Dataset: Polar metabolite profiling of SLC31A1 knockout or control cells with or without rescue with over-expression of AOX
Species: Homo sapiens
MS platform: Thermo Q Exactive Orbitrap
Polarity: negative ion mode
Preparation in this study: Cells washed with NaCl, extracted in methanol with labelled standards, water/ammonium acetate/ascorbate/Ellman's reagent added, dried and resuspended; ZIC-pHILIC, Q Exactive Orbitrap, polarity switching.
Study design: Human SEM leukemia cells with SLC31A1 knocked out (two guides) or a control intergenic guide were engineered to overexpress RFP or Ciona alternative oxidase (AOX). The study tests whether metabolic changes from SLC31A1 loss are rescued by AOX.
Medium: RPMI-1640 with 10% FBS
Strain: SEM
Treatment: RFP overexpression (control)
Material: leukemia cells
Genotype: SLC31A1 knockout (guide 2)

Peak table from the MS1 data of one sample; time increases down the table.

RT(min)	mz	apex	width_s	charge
8.75	619.100	2.5e5	14	-
8.78	437.021	3.8e5	7	-
8.78	393.069	2.3e5	6	-
8.80	126.003	6.1e5	10	-
8.80	389.013	5.9e5	21	-
8.80	467.106	4.7e5	10	-
8.80	278.061	4.7e5	4	-
8.80	432.129	4.0e5	12	-
8.80	271.004	4.0e5	10	1
8.80	369.003	3.2e5	4	-
8.80	465.089	2.5e5	4	-
8.82	351.022	1.6e5	16	-
8.82	376.006	1.0e5	19	1
8.83	374.042	9.4e5	40	-
8.83	253.002	9.0e5	12	1
8.83	456.087	5.2e5	12	-
8.83	347.044	5.1e5	12	-
8.83	302.035	4.4e5	4	-
8.83	458.040	3.1e5	4	-
8.83	256.237	3.0e5	4	-
8.85	351.103	1.7e5	19	-
8.85	535.075	1.6e5	27	1
8.85	176.020	1.4e6	19	-
8.85	73.029	8.3e5	13	-
8.85	350.049	5.4e5	9	-
8.85	322.022	5.4e5	16	-
8.85	264.073	3.5e5	18	-
8.85	390.016	3.1e5	4	-
8.87	440.106	1.4e5	15	-
8.87	472.075	7.2e4	9	-
8.88	211.002	1.1e6	22	-
8.88	309.047	3.8e5	4	-
8.88	307.049	3.8e5	4	-
8.90	544.070	1.5e5	13	-
8.90	678.140	1.1e5	10	1
8.90	375.003	1.0e6	19	-
8.90	146.018	9.8e5	15	-
8.90	471.071	6.7e5	9	-
8.90	117.008	4.9e5	22	-
8.90	393.014	4.9e5	18	-
8.90	365.037	4.3e5	20	-
8.90	234.992	3.3e5	12	-
8.90	451.072	3.2e5	4	-
8.90	295.885	2.8e5	4	-
8.90	693.123	2.8e5	7	1
8.90	274.057	2.7e5	4	-
8.93	410.103	1.0e6	33	-
8.93	175.315	9.0e5	13	-
8.93	157.014	9.0e5	10	-
8.93	272.089	6.1e5	61	-
8.93	507.080	5.0e5	26	-
8.93	263.041	3.6e5	4	-
8.93	357.028	3.2e5	4	-
8.93	320.063	2.4e5	4	-
8.95	131.035	1.1e6	25	-
8.95	72.993	4.7e5	22	-
8.95	311.062	3.5e5	4	-
8.95	392.052	2.7e5	3	-
8.95	549.059	2.6e5	25	-
8.98	335.043	1.3e6	4	-
8.98	347.043	1.2e6	3	-
8.98	396.962	1.1e6	4	-
8.98	423.079	9.0e5	9	-
8.98	257.981	8.8e5	3	-
8.98	363.038	5.1e5	4	-
8.98	334.077	5.1e5	67	-
8.98	381.049	4.4e5	4	-
8.98	411.104	3.9e5	4	-
8.98	319.048	3.5e5	4	-
8.98	571.001	3.2e5	4	-
8.98	381.105	3.0e5	4	-
8.98	380.066	2.8e5	7	-
8.98	382.063	2.6e5	4	-
8.98	574.036	2.5e5	16	-
8.98	307.990	2.4e5	4	-
9.00	838.142	9.0e5	12	-
9.00	95.014	5.4e5	16	-
9.00	349.042	3.8e5	4	-
9.00	380.986	3.2e5	4	-
9.00	291.071	3.2e5	4	-
9.00	337.058	2.3e5	6	-
9.00	336.067	2.0e5	4	-
9.02	175.003	1.3e6	12	-
9.02	88.012	5.1e5	10	-
9.02	309.046	3.9e5	9	-
9.02	301.057	2.9e5	15	-
9.02	345.083	2.7e5	4	-
9.02	246.024	2.5e5	4	-
9.02	329.052	2.2e5	4	-
9.02	248.974	2.1e5	4	-
9.05	73.029	5.5e5	10	-
9.05	371.084	3.2e5	9	1
9.05	540.053	2.5e5	12	-
9.05	226.019	2.5e5	4	-
9.05	229.036	2.2e5	4	-
9.05	390.039	1.9e5	4	-
9.07	175.042	8.6e5	7	-
9.07	345.058	5.5e5	19	-
9.07	193.035	4.7e5	9	-
9.07	76.970	4.5e5	9	-
9.07	379.070	4.5e5	12	-
9.07	337.078	4.0e5	6	-
9.07	174.990	4.0e5	7	-
9.07	261.073	4.0e5	6	-
9.07	394.065	2.4e5	20	-
9.07	307.068	2.3e5	4	-
9.07	311.062	2.3e5	4	-
9.07	339.960	1.7e5	4	-
9.09	408.008	8.5e4	13	-
9.09	506.087	7.9e4	25	-
9.09	575.109	6.9e4	25	1
9.10	131.046	1.5e6	12	-
9.10	662.105	5.7e5	12	1
9.10	441.089	3.6e5	17	-
9.10	333.069	1.9e5	63	-
9.10	353.010	1.7e5	4	-
9.10	293.070	1.6e5	4	-
9.12	229.977	1.3e6	10	1
9.12	461.075	1.2e6	25	1
9.12	573.032	8.5e5	12	-
9.12	379.089	7.4e5	15	-
9.12	309.019	6.7e5	10	-
9.12	291.036	5.9e5	7	-
9.12	396.999	5.9e5	11	-
9.12	169.015	5.7e5	21	-
9.12	219.051	5.4e5	12	-
9.12	161.046	4.5e5	9	-
9.12	407.013	4.3e5	11	-
9.12	381.068	3.4e5	9	-
9.12	211.025	3.4e5	7	-
9.12	489.069	3.2e5	22	-
9.12	319.048	3.0e5	4	-
9.12	189.004	2.9e5	10	-
9.12	429.048	2.0e5	4	-
9.12	433.063	1.9e5	12	-
9.12	575.037	1.7e5	6	-
9.12	291.084	1.4e5	4	-
9.12	335.079	1.3e5	3	-
9.15	80.965	1.2e6	291	-
9.15	188.056	6.8e5	10	-
9.15	165.020	5.7e5	522	-
9.15	386.067	5.2e5	29	1
9.15	392.052	3.9e5	15	-
9.15	281.052	1.9e5	7	-
9.15	407.064	1.7e5	9	-
9.15	333.047	1.6e5	13	-
9.15	246.023	1.6e5	4	-
9.15	468.101	1.6e5	16	-
9.15	313.078	1.3e5	4	-
9.15	508.083	1.0e5	15	-
9.15	442.093	1.0e5	7	-
9.17	408.060	2.2e5	13	-
9.17	393.049	1.1e6	15	-
9.17	287.041	6.3e5	9	-
9.17	425.095	4.2e5	37	-
9.17	361.023	4.0e5	19	-
9.17	259.046	3.8e5	17	-
9.17	141.020	2.5e5	53	-
9.17	505.064	2.3e5	13	-
9.17	137.025	2.2e5	60	-
9.17	361.078	2.1e5	11	-
9.17	682.133	1.9e5	10	-
9.17	233.031	1.7e5	4	-
9.17	115.077	1.5e5	12	-
9.17	380.093	1.5e5	16	-
9.17	463.110	1.4e5	10	1
9.17	427.053	1.2e5	3	-
9.17	310.023	1.2e5	10	-
9.17	398.002	1.1e5	12	-
9.17	399.079	9.8e4	4	-
9.17	539.126	9.8e4	4	-
9.17	365.074	9.8e4	4	-
9.17	301.042	9.7e4	4	-
9.17	450.079	8.7e4	6	-
9.19	395.065	3.1e5	19	-
9.20	221.031	5.1e5	7	-
9.20	201.021	4.8e5	22	-
9.20	279.939	3.9e5	11	1
9.20	122.025	3.4e5	151	-
9.20	199.025	2.8e5	34	-
9.20	223.046	2.6e5	9	-
9.20	317.033	2.1e5	10	-
9.20	142.015	1.5e5	40	-
9.20	393.094	1.4e5	7	-
9.20	431.065	1.3e5	6	-
9.20	589.102	1.3e5	4	-
9.20	273.092	1.3e5	4	-
9.20	372.032	1.1e5	4	-
9.20	257.030	1.0e5	4	-
9.20	343.031	9.3e4	4	-
9.20	402.049	8.9e4	4	-
9.20	310.050	8.8e4	4	-
9.20	262.018	8.6e4	10	-
9.20	497.116	8.2e4	4	-
9.20	454.157	7.8e4	4	-
9.20	337.059	7.7e4	6	-
9.22	292.068	4.7e5	19	-
9.22	175.089	1.2e6	9	-
9.22	337.042	5.0e5	17	1
9.22	154.015	4.3e5	119	-
